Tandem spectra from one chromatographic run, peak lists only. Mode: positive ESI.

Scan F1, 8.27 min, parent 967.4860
strong (>30%): 671.1721 689.1843 669.1722 687.1826 688.1790 670.1699 672.1741
medium (5-30%): 690.1827 622.0280 967.4922 607.2490 686.1776 965.4811 629.1558 673.1656 628.1499 608.2608 653.2645 606.2500 639.1369 947.4728 949.4801

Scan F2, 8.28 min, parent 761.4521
strong (>30%): 535.4304 536.4338
medium (5-30%): 325.2206 761.4526 102.0862 551.2461 537.4348 189.0632
weak (<5%): 285.2246

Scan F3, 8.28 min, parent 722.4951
strong (>30%): 551.3274 495.2609 607.3898 663.4543 552.3284 608.3929 496.2646
medium (5-30%): 664.4574 439.1928 685.4385 549.4873 609.3972 553.3313 440.1960 497.2691 665.4605

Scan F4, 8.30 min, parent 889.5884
strong (>30%): 889.5898 611.2839 563.2276
medium (5-30%): 610.2772 609.2680 579.2581 578.2518 503.2057 577.2409 612.2910 564.2275 591.2615 887.5685 565.2477 537.2432 501.2213 124.0501 592.2691 580.2774 473.2236 608.2610 809.4503

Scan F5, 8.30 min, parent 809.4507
strong (>30%): 809.4532
medium (5-30%): 587.4636 581.2365 555.2219 585.4503 184.0447
weak (<5%): 123.0411 588.4592 586.4535 582.2408 146.1183 275.1817 150.0588 144.1021 101.0151 285.2282 197.0551 583.2430 556.2230 353.2594 313.2561 165.0602

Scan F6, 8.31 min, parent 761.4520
strong (>30%): 535.4299 536.4345
medium (5-30%): 325.2203 551.2460 761.4529 102.0857 537.4360
weak (<5%): 189.0645 326.2240 285.2261

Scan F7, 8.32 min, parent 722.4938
strong (>30%): 551.3268 607.3906 495.2612 663.4560 608.3951 552.3286
medium (5-30%): 496.2634 685.4395 439.1962 664.4584 549.4846 553.3340 609.4001 440.1978 665.4605

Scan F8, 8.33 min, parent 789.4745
strong (>30%): 561.4479 124.0494 562.4518 194.9762 551.3262
medium (5-30%): 479.2111 563.4617 607.3906 552.3280 495.2610 608.3953 789.4743 663.4556 351.2390 122.0588 787.4667 564.4641 664.4583 480.2134 311.2437 431.2107 551.2435

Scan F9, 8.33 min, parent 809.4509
strong (>30%): 809.4499
medium (5-30%): 555.2171 587.4667 581.2337
weak (<5%): 583.2504 351.2396 582.2454 586.4533 285.2261 556.2214 585.4431 197.0547 145.1003 124.0492 663.4585 185.0499 184.0484 113.0198 146.1204 359.2475 181.0945 144.0141

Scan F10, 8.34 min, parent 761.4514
strong (>30%): 535.4293 536.4332
medium (5-30%): 325.2207 551.2471 761.4522 537.4337

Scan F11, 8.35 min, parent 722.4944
strong (>30%): 495.2614 551.3269 607.3919 663.4551 552.3286 608.3932 496.2634
medium (5-30%): 664.4590 439.1973 685.4398 549.4841 609.3951 553.3328 665.4578
weak (<5%): 383.1346 311.2448 497.2702

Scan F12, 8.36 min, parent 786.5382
strong (>30%): 783.4324 561.4476 122.0590 124.0492 784.4388 551.3245
medium (5-30%): 607.3917 562.4515 495.2640 555.2184 479.2111 663.4535 563.4618 608.3952 194.9767 552.3352 556.2206 125.0540 311.2408 496.2649 664.4601 351.2384

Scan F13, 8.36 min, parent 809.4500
strong (>30%): 809.4498
medium (5-30%): 581.2339 555.2181 587.4626 583.2431
weak (<5%): 184.0439 351.2371 585.4522 270.9663 556.2147 285.2303 807.4280 145.1007 185.0466 150.0557 163.0812 588.4630 807.4825 197.0549 807.5373 329.0161 583.4370

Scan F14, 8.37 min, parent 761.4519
strong (>30%): 535.4300 536.4354
medium (5-30%): 325.2211 761.4559 551.2485 102.0858 537.4364
weak (<5%): 285.2251 326.2229

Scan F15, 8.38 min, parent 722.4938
strong (>30%): 551.3266 495.2607 607.3912 663.4556 552.3290
medium (5-30%): 496.2654 608.3920 664.4573 439.1951 685.4374 549.4852 609.3973 497.2657 665.4620 553.3373
weak (<5%): 440.2001 686.4426

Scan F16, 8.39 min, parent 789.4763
strong (>30%): 561.4477 124.0495 194.9764 563.4601 562.4507
medium (5-30%): 607.3907 551.3246 479.2098 495.2624 663.4549 787.4655 789.4738 552.3293 608.3917 664.4554 564.4631 325.2243 551.2527 122.0591 496.2628 311.2434 351.2347

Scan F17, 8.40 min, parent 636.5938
strong (>30%): 354.2873
medium (5-30%): 355.2927 114.0157 396.3366 636.6018 324.3084 123.0439 166.0636
weak (<5%): 397.3383 633.4460 123.0042 337.2749

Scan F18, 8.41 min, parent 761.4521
strong (>30%): 535.4303 536.4331
medium (5-30%): 325.2189 761.4564 551.2501 102.0867 537.4387
weak (<5%): 248.9832

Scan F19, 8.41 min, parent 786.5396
strong (>30%): 783.4341 561.4471 124.0499 122.0588 784.4351 607.3932 551.3254 555.2164 563.4619
medium (5-30%): 562.4489 495.2616 663.4579 194.9753 608.3936 479.2115 556.2217 552.3287 664.4600 496.2591 123.0593 325.2196 125.0521

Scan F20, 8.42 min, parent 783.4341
strong (>30%): 783.4342 122.0589 124.0498
medium (5-30%): 561.4462 555.2191 607.3896 551.3264 495.2619 184.0448 663.4529 556.2183 118.0832 562.4570
weak (<5%): 123.0625 608.3927 557.2174 664.4606 552.3236 351.2373 285.2221 496.2637 325.2192

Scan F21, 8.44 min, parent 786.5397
strong (>30%): 783.4343 124.0495 122.0592 561.4480 784.4368 551.3264 607.3914 563.4620 555.2173 495.2609 562.4517
medium (5-30%): 663.4540 552.3292 608.3939 194.9757 496.2643 556.2216 664.4601 123.0602 325.2218 351.2380 564.4639

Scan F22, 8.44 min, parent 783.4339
strong (>30%): 783.4343 122.0590 124.0497 561.4467
medium (5-30%): 555.2199 607.3920 551.3261 495.2616 663.4509 184.0457 562.4511 608.3942 552.3273 118.0840 556.2201
weak (<5%): 664.4578 311.2437 125.0530 123.0624 551.2478 325.2188 351.2366

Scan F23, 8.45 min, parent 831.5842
strong (>30%): 831.5828 553.2797
medium (5-30%): 554.2871 552.2672 166.0673 184.0454 285.2233 583.1861 173.0479 372.9765
weak (<5%): 124.0497 555.2804 354.9675 123.0406 535.4283 319.1472 167.0903 357.1541 585.1854 565.1677 829.4177 165.0853

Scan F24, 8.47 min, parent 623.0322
strong (>30%): 623.0321 540.0031 558.0148 477.9833
medium (5-30%): 393.9617 475.9881 455.9807 413.9677 415.9653 331.9394 541.0070 351.9463
weak (<5%): 457.9773 289.9262 287.9305 373.9521 353.9417 333.9355 269.9177

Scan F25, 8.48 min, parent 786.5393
strong (>30%): 783.4341 124.0496 122.0590 561.4482 784.4382 563.4615 551.3275 607.3885 495.2625
medium (5-30%): 562.4506 663.4567 555.2195 608.3941 552.3282 664.4579 564.4639 123.0626 194.9771 325.2191 556.2226 479.2096 496.2642

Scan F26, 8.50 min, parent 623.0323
strong (>30%): 623.0317 540.0033 477.9845
medium (5-30%): 558.0143 475.9881 393.9596 455.9804 415.9626 413.9670 541.0068 331.9388 351.9480 289.9263 457.9771
weak (<5%): 373.9540 353.9424 290.9087 478.9823 559.0159 333.9365 287.9315

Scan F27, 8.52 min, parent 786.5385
strong (>30%): 124.0499 561.4460 783.4355 122.0589 563.4617 551.3259 784.4356 607.3881
medium (5-30%): 495.2624 663.4526 562.4527 555.2202 608.3925 552.3293 564.4612 664.4520 194.9767 496.2657 556.2186 551.2484 125.0542 325.2227

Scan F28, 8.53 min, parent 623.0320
strong (>30%): 623.0326 540.0029 477.9833 558.0141
medium (5-30%): 475.9879 393.9601 455.9819 415.9639 541.0054 331.9396 413.9691 457.9769 351.9486
weak (<5%): 289.9277 559.0175 353.9434 269.9164

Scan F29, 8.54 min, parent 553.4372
strong (>30%): 145.0674 157.0688 119.0471 147.0832 133.0663 171.0870 159.0853 121.0635 123.0788 205.1336 109.0613 197.1061 151.0785 173.1033 105.0289 177.1345 143.0519 183.0887 107.0462 169.0702 95.0424 199.1225

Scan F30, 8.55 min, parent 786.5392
strong (>30%): 124.0498 783.4317 563.4622 561.4474 122.0586 551.3273 607.3912 495.2605 784.4367
medium (5-30%): 562.4482 663.4547 555.2197 564.4629 552.3299 325.2220 608.3920 664.4565 194.9760 123.0622 556.2222 551.2504 496.2628

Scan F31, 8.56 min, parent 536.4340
strong (>30%): 119.0474 145.0674 157.0692 121.0636 133.0652 171.0866 159.0853 147.0833 197.1060 105.0288 444.3676 185.1048 209.1070 161.1008 95.0427 175.1188 177.1347 173.1031 183.0882 211.1235 107.0452 199.1213

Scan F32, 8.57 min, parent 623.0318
strong (>30%): 623.0313 540.0020 477.9826
medium (5-30%): 558.0143 475.9876 455.9812 393.9607 415.9620 331.9395 541.0048 413.9674 351.9456
weak (<5%): 289.9253 457.9753 478.9801 353.9402

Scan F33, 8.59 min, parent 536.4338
strong (>30%): 119.0471 145.0673 133.0655 157.0690 121.0630 171.0870 159.0851 105.0288 147.0833 444.3687 197.1058 177.1344 185.1043 161.1013 209.1064 107.0450 175.1189 173.1022 187.1206 211.1231 199.1210 95.0428

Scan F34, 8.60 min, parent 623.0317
strong (>30%): 623.0314 540.0029 477.9834
medium (5-30%): 558.0142 475.9880 455.9800 393.9602 415.9633 541.0062 413.9679 331.9400 351.9464 457.9765
weak (<5%): 289.9260 353.9429

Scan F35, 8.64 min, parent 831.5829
strong (>30%): 831.5836 553.2773
medium (5-30%): 554.2800 552.2712 184.0445
weak (<5%): 166.0682 555.2792 313.2588

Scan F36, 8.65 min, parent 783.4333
strong (>30%): 783.4345 124.0497 122.0585 184.0450 551.3258 561.4463 607.3903
medium (5-30%): 555.2191 495.2615 663.4525 608.3915 552.3271 496.2651 556.2221 664.4603 118.0840 562.4518 185.0489
weak (<5%): 123.0615 285.2259 311.2433 439.1937

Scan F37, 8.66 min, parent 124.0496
strong (>30%): 122.0580
medium (5-30%): 79.0081 106.0223 121.0510 107.0315 124.0473 94.0232 80.0138 105.0051
weak (<5%): 120.0442

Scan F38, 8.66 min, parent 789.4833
strong (>30%): 563.4617 124.0496 561.4479 564.4669
medium (5-30%): 607.3921 495.2617 789.4827 551.3244 562.4507 325.2204 663.4568 551.2462 552.3260 353.2534 565.4684 608.3942 664.4598 194.9756 496.2634 125.0538 579.2826
weak (<5%): 313.2593

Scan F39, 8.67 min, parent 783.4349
strong (>30%): 783.4334 184.0450 122.0587 124.0497
medium (5-30%): 555.2175 607.3921 561.4457 551.3271 495.2621 663.4535 118.0843 185.0483 556.2204 123.0621 562.4551
weak (<5%): 563.4600 608.3971 496.2659 125.0512 780.5582 664.4656 552.3337

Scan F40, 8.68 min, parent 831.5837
strong (>30%): 831.5827 553.2781 184.0461
medium (5-30%): 552.2699 554.2784 166.0656 283.0033
weak (<5%): 313.2589 555.2833 285.2232 185.0473 311.2420

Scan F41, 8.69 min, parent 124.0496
strong (>30%): 122.0583 121.0511
medium (5-30%): 106.0243 107.0329 120.0433 124.0486 79.0092 95.0059 81.0240
weak (<5%): 76.9917 83.0139

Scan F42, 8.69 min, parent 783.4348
strong (>30%): 783.4351 184.0455
medium (5-30%): 122.0587 555.2191 124.0499 561.4479 556.2228 551.3262 607.3916 495.2619 118.0838
weak (<5%): 185.0492 663.4580 123.0614 780.5520 325.2181 608.3906 557.2188 562.4517

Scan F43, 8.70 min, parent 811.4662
strong (>30%): 811.4657 809.4496
medium (5-30%): 583.2519 555.2201 589.4774 556.2220
weak (<5%): 581.2359 584.2520 184.0456 590.4879 270.9650 587.4609 582.2345 351.2356 353.2535 122.0585 301.1960 328.2501 329.0121

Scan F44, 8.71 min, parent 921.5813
strong (>30%): 583.2530 599.2853 598.2762 610.2415 611.2492 696.6241 582.2495 921.5810 889.5626 600.2896 643.2745 697.6365 877.5881 584.2560
medium (5-30%): 861.5609 878.5912 678.6158 642.2674 567.2555 566.2593 612.2513 623.2324

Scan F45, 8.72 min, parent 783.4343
strong (>30%): 783.4341 555.2177
medium (5-30%): 184.0450 122.0587 556.2218
weak (<5%): 124.0502 118.0847 557.2258 185.0494 273.1623 270.9685 561.4479 781.4258 329.0117

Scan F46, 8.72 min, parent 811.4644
strong (>30%): 811.4644 809.4508
medium (5-30%): 555.2188 583.2490 581.2335
weak (<5%): 584.2572 198.9482 556.2167 557.2245 589.4800 329.0148 270.9673 582.2360

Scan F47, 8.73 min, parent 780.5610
strong (>30%): 555.2183
medium (5-30%): 556.2227 118.0839 122.0590 146.9479 184.0453 594.4549 273.1642 270.9660 777.5291
weak (<5%): 713.3923

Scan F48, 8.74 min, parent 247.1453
strong (>30%): 124.0493
medium (5-30%): 148.0527 107.0195 165.0840
weak (<5%): 125.0524 189.0854

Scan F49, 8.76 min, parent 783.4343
strong (>30%): 783.4337
medium (5-30%): 555.2187 556.2199
weak (<5%): 270.9691 273.1613 329.0134 146.9496 781.4176 557.2193 714.3938 713.3929

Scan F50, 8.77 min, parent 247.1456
strong (>30%): 124.0492
medium (5-30%): 148.0538 164.8891 107.0191 165.0837 104.9518 125.0514 83.0154 149.0543

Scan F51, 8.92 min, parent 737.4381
strong (>30%): 737.4377 198.9481
medium (5-30%): 194.9752 216.9610 547.4681 549.4845 299.1797 184.0447 550.4901 176.9660 285.2221 409.1590 483.2018
weak (<5%): 410.1706 237.1998 95.0423 734.4773 487.2366 186.0491 427.1818 509.2151 548.4781

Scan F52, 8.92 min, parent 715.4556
strong (>30%): 194.9765
medium (5-30%): 521.4528 715.4581 522.4543 543.4361
weak (<5%): 547.4662 311.2427

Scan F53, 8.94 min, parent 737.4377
strong (>30%): 737.4362 198.9476 194.9774
medium (5-30%): 216.9609 184.0442 549.4873 285.2249 547.4706 487.2361 273.1646 509.2118 663.4056 461.2289 548.4709 176.9630
weak (<5%): 483.2043 550.4868 409.1619 299.1827 311.2429 313.2541 735.4277

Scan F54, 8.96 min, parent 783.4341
strong (>30%): 184.0452 783.4341
medium (5-30%): 555.2214 185.0492 313.2598 311.2437 597.4913 780.5642 559.4324
weak (<5%): 556.2253 781.5614 285.2276 561.4495

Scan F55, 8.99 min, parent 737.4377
strong (>30%): 737.4361 198.9483 194.9765 547.4703
medium (5-30%): 285.2242 184.0470 549.4803 487.2424 311.2439 511.2497 95.0424 550.4875 495.4377 216.9611 548.4847 461.2174 176.9656 109.0620 211.1846 237.1981 83.0383 509.2222

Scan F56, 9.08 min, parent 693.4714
strong (>30%): 521.4530 522.4546
medium (5-30%): 311.2438 237.2015 523.4572 83.0382 211.1794 135.0816 109.0618 285.2238 212.1813 111.0787
weak (<5%): 123.0819 97.0582 219.1916 137.0993 595.4626 622.0173 153.0917

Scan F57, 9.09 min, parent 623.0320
strong (>30%): 623.0320 540.0032 477.9828 558.0135
medium (5-30%): 475.9880 393.9596 455.9807 413.9664 541.0052 415.9632 331.9390 351.9486 289.9270 457.9765 478.9833
weak (<5%): 373.9528 395.9555 287.9293 352.9314 329.9450 353.9424 411.9747

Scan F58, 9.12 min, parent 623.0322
strong (>30%): 623.0323 540.0029 477.9839 558.0142
medium (5-30%): 475.9880 393.9602 455.9804 413.9671 415.9627 541.0046 331.9391 351.9483 457.9778 289.9256
weak (<5%): 353.9438 478.9825 373.9524 395.9586 269.9186

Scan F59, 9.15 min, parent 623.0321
strong (>30%): 623.0325 540.0027 477.9837 558.0137
medium (5-30%): 475.9880 393.9597 455.9814 415.9626 413.9682 541.0055 331.9394 351.9471 289.9263 353.9433 457.9748
weak (<5%): 559.0179 329.9448 395.9576 269.9191

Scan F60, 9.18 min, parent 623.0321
strong (>30%): 623.0321 540.0027 477.9839
medium (5-30%): 558.0125 393.9613 475.9875 455.9791 415.9643 541.0040 413.9669 331.9377 351.9475 289.9258
weak (<5%): 457.9787 373.9515 269.9195 478.9848

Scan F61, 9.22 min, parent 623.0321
strong (>30%): 623.0323 540.0030 477.9831 558.0146
medium (5-30%): 475.9875 393.9604 455.9799 413.9676 415.9632 331.9401 541.0070 351.9472 289.9262 457.9777
weak (<5%): 291.9214 353.9427 287.9321 333.9358 478.9793 329.9452

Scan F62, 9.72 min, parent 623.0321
strong (>30%): 623.0320 540.0028 477.9843
medium (5-30%): 558.0150 393.9606 475.9880 455.9801 415.9641 413.9676 541.0054 331.9393 351.9467 289.9243 457.9772
weak (<5%): 353.9428 373.9534

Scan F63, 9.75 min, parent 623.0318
strong (>30%): 623.0323 540.0023 477.9839 558.0134
medium (5-30%): 475.9878 393.9611 455.9803 413.9677 415.9641 331.9395 541.0037 351.9470 457.9760 289.9258
weak (<5%): 559.0177 373.9537 353.9434 333.9352 395.9555

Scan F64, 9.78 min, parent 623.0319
strong (>30%): 623.0316 540.0031 477.9830
medium (5-30%): 558.0146 475.9877 393.9607 455.9804 413.9680 415.9645 541.0053 331.9402 351.9480 289.9250
weak (<5%): 457.9772 269.9172 478.9819 353.9426 395.9566

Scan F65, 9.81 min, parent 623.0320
strong (>30%): 623.0322 540.0034 477.9835
medium (5-30%): 558.0146 393.9599 475.9872 455.9811 415.9638 413.9674 331.9403 541.0071 351.9490 457.9784 289.9271
weak (<5%): 353.9425 559.0146

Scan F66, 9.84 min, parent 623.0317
strong (>30%): 623.0322 540.0031 477.9833
medium (5-30%): 558.0149 475.9876 393.9601 455.9815 413.9683 415.9648 541.0057 331.9398 351.9475 457.9760 289.9251
weak (<5%): 353.9403

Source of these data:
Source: Pseudo-nitzschia multistriata
Mass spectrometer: impact HD
Preparation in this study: Cells dried and extracted with methanol; supernatants extracted by C18 solid phase extraction and eluted with methanol. UPLC Kinetex C18 column, Bruker Maxis Impact Q-TOF, ESI positive mode.
Material: cells (endometabolome)
Dataset: Pseudo-nitzschia multistriata
